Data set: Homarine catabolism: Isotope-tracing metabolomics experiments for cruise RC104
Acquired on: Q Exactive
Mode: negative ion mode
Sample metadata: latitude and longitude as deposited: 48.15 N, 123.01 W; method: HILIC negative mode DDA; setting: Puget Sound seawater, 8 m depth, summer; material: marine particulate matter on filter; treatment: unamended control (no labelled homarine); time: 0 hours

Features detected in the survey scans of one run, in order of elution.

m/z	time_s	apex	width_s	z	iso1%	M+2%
149.0458	673	1.9e4	25	-	-	-
116.0241	673	1.6e4	11	-	-	-
119.0238	673	1.6e4	19	-	-	-
172.0618	673	1.4e4	10	-	-	-
133.0395	673	1.4e4	10	-	-	-
160.0506	673	1.2e4	11	-	-	-
71.0125	675	2.7e4	50	-	-	-
90.0084	675	2.2e4	25	-	-	-
212.2384	675	1.7e4	15	-	-	-
113.0344	675	1.7e4	12	-	-	-
288.9576	675	1.1e4	15	-	-	-
61.1149	676	6.3e4	12	-	-	-
211.9116	676	4.2e4	19	-	-	-
211.2784	676	3.4e4	16	-	-	-
127.8961	676	1.3e4	42	-	-	-
155.9992	677	4.5e4	22	-	-	-
115.0387	677	3.4e4	24	-	-	-
212.0182	677	3.1e4	9	-	-	-
239.1396	677	1.6e4	47	-	-	-
176.8163	677	1.1e4	12	-	-	-
95.9747	678	6.7e4	36	-	-	-
101.0231	678	2.5e4	23	-	-	-
243.0982	678	2.3e4	17	-	-	-
163.9863	678	2.0e4	14	-	-	-
116.8981	678	1.7e4	11	-	-	-
79.9560	678	1.4e4	15	-	-	-
112.0391	678	1.4e4	19	-	-	-
130.0271	678	1.2e4	13	-	-	-
293.1756	680	1.8e4	79	-	-	-
145.0132	680	1.1e4	10	-	-	-
94.9629	681	3.6e4	24	-	-	-
212.0167	681	3.2e4	33	-	-	-
159.0662	681	1.4e4	7	-	-	-
178.8144	681	1.4e4	16	-	-	-
199.1695	681	1.2e4	22	-	-	-
117.0908	682	1.6e4	12	-	-	-
123.9008	684	6.4e4	137	-	-	-
212.8741	684	3.7e4	10	-	-	-
211.2788	684	3.7e4	8	-	-	-
61.0361	684	3.1e4	23	-	-	-
82.9528	684	2.4e4	34	-	-	-
256.0952	684	1.7e4	14	-	-	-
135.9600	684	1.6e4	8	-	-	-
206.1622	684	1.5e4	55	-	-	-
61.1149	686	8.4e4	7	-	-	-
318.0955	686	5.8e4	14	-	-	-
171.0054	686	5.6e4	16	-	-	-
256.2359	686	2.4e4	53	-	-	-
116.0057	686	1.6e4	37	-	-	-
173.9565	687	1.9e4	16	-	-	-
197.0213	687	1.7e4	14	-	-	-
135.9600	687	1.6e4	10	-	-	-
113.0231	687	1.2e4	23	-	-	-
122.0346	688	4.1e4	10	-	-	-
154.9463	688	3.8e4	16	-	-	-
157.0608	688	1.7e4	13	-	-	-
100.0024	688	1.5e4	13	-	-	-
114.9850	688	1.5e4	28	-	-	-
166.0612	688	1.5e4	11	-	-	-
202.0726	688	1.4e4	18	-	-	-
94.9304	688	1.4e4	6	-	-	-
109.0758	688	1.1e4	32	-	-	-
187.0611	688	1.1e4	8	-	-	-
61.1150	689	6.8e4	5	-	-	-
150.9370	689	2.7e4	24	-	-	-
100.9447	689	1.5e4	55	-	-	-
112.0391	689	1.3e4	10	-	-	-
254.9124	689	1.1e4	16	-	-	-
235.9531	690	4.2e4	14	-	-	-
136.8619	690	3.2e4	7	-	-	-
152.9700	690	2.2e4	30	-	-	-
136.9569	690	2.0e4	15	-	-	-
171.1381	690	1.6e4	57	-	-	-
300.9235	690	1.5e4	61	-	-	-
194.9050	690	1.1e4	9	-	-	-
331.1143	692	3.5e4	16	-	-	-
212.0169	692	3.2e4	40	-	-	-
173.0446	692	2.6e4	9	-	-	-
222.9292	692	1.9e4	26	-	-	-
263.9113	692	1.5e4	35	-	-	-
179.9409	692	1.3e4	16	-	-	-
61.0043	692	1.3e4	14	-	-	-
141.0002	693	6.2e4	18	-	-	-
96.9835	693	4.8e4	31	-	-	-
94.9629	693	3.9e4	17	-	-	-
125.8990	693	3.5e4	48	-	-	-
212.0254	693	1.9e4	18	-	-	-
78.9655	693	1.7e4	41	-	-	-
208.9341	693	1.7e4	9	-	-	-
105.9881	693	1.5e4	15	-	-	-
221.1539	693	1.5e4	42	-	-	-
212.9374	693	1.4e4	22	-	-	-
161.0822	693	1.3e4	10	-	-	-
117.0193	693	1.2e4	15	-	-	-
61.0265	693	1.1e4	12	-	-	-
284.2672	695	1.8e4	57	-	-	-
65.9972	695	1.7e4	20	-	-	-
203.9356	695	1.7e4	21	-	-	-
77.9683	695	1.7e4	24	-	-	-
123.0187	695	1.5e4	20	-	-	-
120.0554	696	7.9e4	11	-	-	-
131.0351	696	7.5e4	6	-	-	-
136.0504	696	7.2e4	10	-	-	-
148.0505	696	7.0e4	9	-	-	-
121.0507	696	5.8e4	11	-	-	-
133.0508	696	5.8e4	7	-	-	-
118.0397	696	5.6e4	8	-	-	-
163.0615	696	5.1e4	8	-	-	-
150.0661	696	5.0e4	10	-	-	-
134.0347	696	4.9e4	13	-	-	-
171.0667	696	4.5e4	8	-	-	-
110.0346	696	4.2e4	13	-	-	-
157.0509	696	4.1e4	9	-	-	-
159.0666	696	3.8e4	9	-	-	-
162.0662	696	3.7e4	12	-	-	-
121.0394	696	3.3e4	10	-	-	-
189.0773	696	2.8e4	6	-	-	-
144.0555	696	2.4e4	9	-	-	-
198.0778	696	2.3e4	8	-	-	-
146.0712	696	2.3e4	10	-	-	-
149.0457	696	2.3e4	10	-	-	-
173.0823	696	2.2e4	12	-	-	-
177.0772	696	2.2e4	17	-	-	-
172.0619	696	2.0e4	16	-	-	-
139.0501	696	1.9e4	10	-	-	-
267.0718	696	1.9e4	17	-	-	-
160.0506	696	1.7e4	16	-	-	-
164.0455	696	1.7e4	12	-	-	-
94.0285	696	1.6e4	13	-	-	-
190.0725	696	1.6e4	13	-	-	-
216.0883	696	1.5e4	7	-	-	-
138.0297	696	1.4e4	24	-	-	-
157.9968	696	1.4e4	32	-	-	-
164.0818	696	1.3e4	12	-	-	-
136.9782	696	1.2e4	48	-	-	-
200.0932	696	1.2e4	11	-	-	-
134.9849	696	1.1e4	42	-	-	-
122.0347	697	6.9e4	5	-	-	-
130.0398	697	5.9e4	8	-	-	-
95.0237	697	4.5e4	12	-	-	-
93.0081	697	3.8e4	5	-	-	-
90.0084	697	3.4e4	16	-	-	-
147.0665	697	3.4e4	12	-	-	-
175.0616	697	3.0e4	14	-	-	-
108.0190	697	2.9e4	20	-	-	-
186.0775	697	2.9e4	11	-	-	-
137.0344	697	2.3e4	18	-	-	-
119.0238	697	2.3e4	10	-	-	-
116.0241	697	2.3e4	15	-	-	-
146.0348	697	2.0e4	9	-	-	-
127.0500	697	2.0e4	10	-	-	-
134.0711	697	1.9e4	7	-	-	-
96.9104	697	1.8e4	13	-	-	-
133.0395	697	1.8e4	16	-	-	-
119.0602	697	1.7e4	7	-	-	-
135.0551	697	1.7e4	14	-	-	-
150.0298	697	1.6e4	7	-	-	-
174.0662	697	1.2e4	12	-	-	-
211.2787	698	4.1e4	14	-	-	-
61.9979	698	2.6e4	40	-	-	-
129.0544	698	1.9e4	56	-	-	-
258.9438	699	2.3e4	16	-	-	-
108.0554	699	1.6e4	85	-	-	-
192.9503	699	1.3e4	20	-	-	-
111.0550	700	3.2e4	19	-	-	-
90.9322	700	2.2e4	44	-	-	-
110.0234	700	1.5e4	38	-	-	-
340.9158	702	1.3e4	10	-	-	-
264.9426	702	1.2e4	11	-	-	-
157.0001	702	1.2e4	66	-	-	-
116.9272	703	2.9e4	95	-	-	-
248.9728	703	1.9e4	152	-	-	-
248.9648	703	1.6e4	105	-	-	-
211.7862	703	1.3e4	6	-	-	-
199.1694	705	1.5e4	86	-	-	-
194.9692	705	1.4e4	11	-	-	-
274.9443	705	1.3e4	31	-	-	-
157.9968	705	1.3e4	68	-	-	-
100.0026	705	1.2e4	82	-	-	-
141.0001	706	6.8e4	5	-	-	-
61.0139	706	1.9e4	17	-	-	-
98.9477	707	3.9e4	118	-	-	-
84.0190	707	1.1e4	19	-	-	-
224.9345	707	1.1e4	8	-	-	-
274.9088	708	1.3e4	28	-	-	-
106.9423	710	4.6e4	6	-	-	-
140.9180	710	2.7e4	8	-	-	-
92.9273	710	2.3e4	15	-	-	-
136.8619	710	2.2e4	19	-	-	-
103.9188	710	1.7e4	5	-	-	-
142.9161	710	1.7e4	20	-	-	-
114.0184	710	2.8e4	10	-	-	-
131.0449	710	2.0e4	17	-	-	-
61.0361	711	3.7e4	40	-	-	-
346.0553	711	3.1e4	23	-	-	-
131.0350	711	2.8e4	7	-	-	-
125.8978	711	1.8e4	112	-	-	-
61.0041	711	1.6e4	19	-	-	-
132.9930	711	1.5e4	26	-	-	-
288.9575	711	1.3e4	9	-	-	-
322.9180	711	1.2e4	23	-	-	-
77.9683	711	1.1e4	11	-	-	-
82.0285	713	6.9e4	31	-	-	-
65.0132	713	4.9e4	23	-	-	-
212.0187	713	2.5e4	15	-	-	-
263.9113	713	1.6e4	18	-	-	-
92.9742	713	1.5e4	39	-	-	-
356.8935	713	1.4e4	21	-	-	-
271.9002	713	1.4e4	17	-	-	-
114.9850	713	1.2e4	35	-	-	-
123.6751	713	1.1e4	127	-	-	-
122.9663	713	1.1e4	61	-	-	-
188.0557	713	1.1e4	7	-	-	-
113.0343	714	2.0e4	63	-	-	-
298.9030	714	1.5e4	14	-	-	-
61.0167	715	8.3e4	9	-	-	-
211.2792	715	4.0e4	9	-	-	-
280.9051	715	1.5e4	41	-	-	-
127.8960	715	1.1e4	19	-	-	-
212.8741	717	4.5e4	25	-	-	-
150.9583	717	4.4e4	92	-	-	-
232.9236	717	1.3e4	23	-	-	-
264.4118	717	1.3e4	20	-	-	-
112.0390	717	1.3e4	38	-	-	-
316.9009	717	1.3e4	38	-	-	-
187.0617	717	1.2e4	17	-	-	-
107.0237	719	4.8e4	18	-	-	-
68.0128	719	4.2e4	22	-	-	-
66.0084	719	2.0e4	31	-	-	-
241.9227	719	1.6e4	29	-	-	-
152.0454	719	1.6e4	17	-	-	-
116.0241	719	1.5e4	24	-	-	-
340.9161	719	1.2e4	14	-	-	-
61.0161	720	6.7e4	7	-	-	-
136.0504	720	5.7e4	11	-	-	-
155.9992	720	4.2e4	107	-	-	-
121.0394	720	2.6e4	18	-	-	-
65.9972	720	2.4e4	11	-	-	-
264.9102	720	1.7e4	7	-	-	-
256.9214	720	1.6e4	12	-	-	-
157.0105	720	1.2e4	18	-	-	-
126.9037	720	1.1e4	17	-	-	-
61.0169	721	6.0e4	5	-	-	-
341.1084	721	2.8e4	20	-	-	-
94.9124	721	1.8e4	44	-	-	-
142.9160	721	1.1e4	18	-	-	-
158.9552	723	1.7e4	78	-	-	-
136.8618	724	1.8e4	10	-	-	-
130.0497	724	1.3e4	19	-	-	-
239.1395	724	1.2e4	30	-	-	-
157.0147	725	8.5e4	115	-	-	-
235.1208	725	2.0e4	69	-	-	-
104.0339	725	1.9e4	18	-	-	-
61.0166	727	5.1e4	9	-	-	-
211.2787	727	4.3e4	6	-	-	-
143.1065	727	3.4e4	79	-	-	-
80.9638	728	7.3e4	108	-	-	-
168.0268	728	5.1e4	20	-	-	-
244.0158	728	4.4e4	18	-	-	-
226.0177	728	3.0e4	18	-	-	-
137.0232	728	1.1e4	13	-	-	-
272.0539	728	1.1e4	11	-	-	-
270.0653	729	2.0e4	80	-	-	-
96.9587	729	1.7e4	50	-	-	-
157.0106	729	1.6e4	25	-	-	-
202.0027	731	4.5e4	18	-	-	-
147.0664	731	2.9e4	22	-	-	-
95.9747	731	2.6e4	43	-	-	-
284.0084	731	2.6e4	18	-	-	-
187.0257	731	2.6e4	11	-	-	-
259.9935	731	2.3e4	20	-	-	-
108.0383	731	1.8e4	19	-	-	-
133.0395	731	1.6e4	33	-	-	-
133.0588	731	1.5e4	11	-	-	-
503.1612	731	1.2e4	9	-	-	-
147.0417	731	1.1e4	6	-	-	-
302.0065	732	2.0e4	20	-	-	-
189.0772	733	2.1e4	13	-	-	-
166.0612	733	1.3e4	16	-	-	-
141.0003	734	5.4e4	10	-	-	-
98.9726	734	1.5e4	25	-	-	-
61.0079	734	1.3e4	12	-	-	-
246.0133	734	1.1e4	17	-	-	-
120.0554	735	7.8e4	24	-	-	-
123.0551	735	7.3e4	18	-	-	-
93.0081	735	3.8e4	13	-	-	-
90.0084	735	3.3e4	24	-	-	-
108.0190	735	3.1e4	20	-	-	-
116.0241	735	2.2e4	7	-	-	-
198.0779	735	2.0e4	32	-	-	-
160.0505	735	1.9e4	29	-	-	-
172.0618	735	1.9e4	23	-	-	-
69.0081	735	1.8e4	10	-	-	-
96.0077	735	1.8e4	24	-	-	-
123.0187	735	1.5e4	33	-	-	-
173.0823	735	1.5e4	46	-	-	-
161.0822	735	1.5e4	10	-	-	-
211.2784	737	4.5e4	13	-	-	-
131.0337	737	2.5e4	25	-	-	-
181.0132	737	2.5e4	25	-	-	-
136.8619	737	2.4e4	11	-	-	-
118.0033	737	1.5e4	95	-	-	-
119.0238	738	2.1e4	16	-	-	-
215.9927	738	1.8e4	24	-	-	-
190.0725	738	1.5e4	24	-	-	-
216.0882	738	1.3e4	28	-	-	-
138.9132	738	1.2e4	61	-	-	-
61.0166	739	7.2e4	12	-	-	-
61.0360	739	3.9e4	37	-	-	-
264.9103	739	1.2e4	10	-	-	-
212.3615	739	1.2e4	19	-	-	-
280.9051	739	1.1e4	14	-	-	-
339.0235	740	1.6e4	13	-	-	-
159.0288	740	1.5e4	18	-	-	-
129.0908	742	2.4e4	85	-	-	-
160.0604	742	2.2e4	18	-	-	-
145.0508	743	7.9e4	12	-	-	-
148.0504	743	6.7e4	24	-	-	-
159.0665	743	3.1e4	20	-	-	-
146.0348	743	1.6e4	17	-	-	-
115.0055	743	1.1e4	37	-	-	-
152.0453	743	1.1e4	10	-	-	-
182.0578	744	5.4e4	21	-	-	-
118.0397	744	4.5e4	11	-	-	-
152.9536	744	1.2e4	15	-	-	-
136.9782	745	1.8e4	33	-	-	-
340.9158	745	1.5e4	14	-	-	-
244.0586	746	6.4e4	21	-	-	-
212.0174	746	3.3e4	39	-	-	-
94.9916	746	2.0e4	29	-	-	-
503.1610	746	1.5e4	14	-	-	-
78.9577	748	3.0e4	26	-	-	-
300.9234	748	1.5e4	9	-	-	-
136.9482	748	1.2e4	10	-	-	-
61.0190	749	2.4e4	12	-	-	-
65.9972	749	2.1e4	47	-	-	-
262.4135	749	1.3e4	14	-	-	-
95.9604	749	1.2e4	23	-	-	-
80.0104	750	3.2e4	176	-	-	-
87.0186	750	1.3e4	38	-	-	-
122.9839	752	1.3e4	17	-	-	-
264.9101	752	1.1e4	10	-	-	-
161.0445	753	1.9e4	41	-	-	-
157.0000	753	1.2e4	17	-	-	-
135.9814	755	2.4e4	118	-	-	-
288.9577	755	1.2e4	11	-	-	-
203.9281	756	1.5e4	14	-	-	-
200.9529	756	1.4e4	72	-	-	-
187.9298	756	1.1e4	21	-	-	-
157.0106	757	1.4e4	8	-	-	-
171.0053	759	6.7e4	25	-	-	-
156.9384	759	1.7e4	130	-	-	-
115.0023	759	1.6e4	23	-	-	-
158.0071	761	6.6e4	204	-	-	-
133.0395	761	1.5e4	8	-	-	-
117.0908	762	1.2e4	46	-	-	-
112.9979	762	1.2e4	14	-	-	-
166.9514	762	1.1e4	31	-	-	-
160.9532	763	1.5e4	78	-	-	-
212.1306	765	3.7e4	90	-	-	-
61.9980	765	2.2e4	10	-	-	-
212.1225	765	1.8e4	43	-	-	-
80.9733	765	1.7e4	18	-	-	-
147.0287	766	7.0e4	31	-	-	-
131.0350	766	4.8e4	16	-	-	-
150.9582	766	3.7e4	6	-	-	-
212.8759	766	2.6e4	9	-	-	-
172.0091	766	2.3e4	23	-	-	-
101.0342	766	1.6e4	79	-	-	-
102.9873	766	1.4e4	134	-	-	-
173.0459	766	1.2e4	8	-	-	-
211.9115	767	3.8e4	14	-	-	-
212.0247	767	1.6e4	14	-	-	-
200.9529	767	1.2e4	29	-	-	-
264.9102	767	1.2e4	11	-	-	-
606.0732	767	1.1e4	10	-	-	-
61.0168	768	8.0e4	13	-	-	-
248.9728	768	1.4e4	22	-	-	-
267.9022	768	1.3e4	26	-	-	-
194.9691	768	1.2e4	27	-	-	-
341.1085	770	3.5e4	16	-	-	-
123.0187	770	1.2e4	47	-	-	-
187.0616	772	1.9e4	42	-	-	-
250.9215	772	1.7e4	20	-	-	-
150.0297	772	1.6e4	10	-	-	-
304.8859	772	1.6e4	25	-	-	-
94.0033	772	1.2e4	9	-	-	-
415.1451	773	3.8e4	14	-	-	-
323.0282	773	1.5e4	24	-	-	-
222.9140	773	1.2e4	8	-	-	-
130.0497	773	1.2e4	8	-	-	-
94.9629	775	5.0e4	47	-	-	-
121.0281	775	2.6e4	6	-	-	-
157.0105	775	1.1e4	7	-	-	-
145.0131	776	6.9e4	16	-	-	-
122.0347	776	6.0e4	13	-	-	-
167.9961	776	5.9e4	21	-	-	-
131.0350	776	5.7e4	6	-	-	-
186.0775	776	3.0e4	15	-	-	-
137.0344	776	2.7e4	12	-	-	-
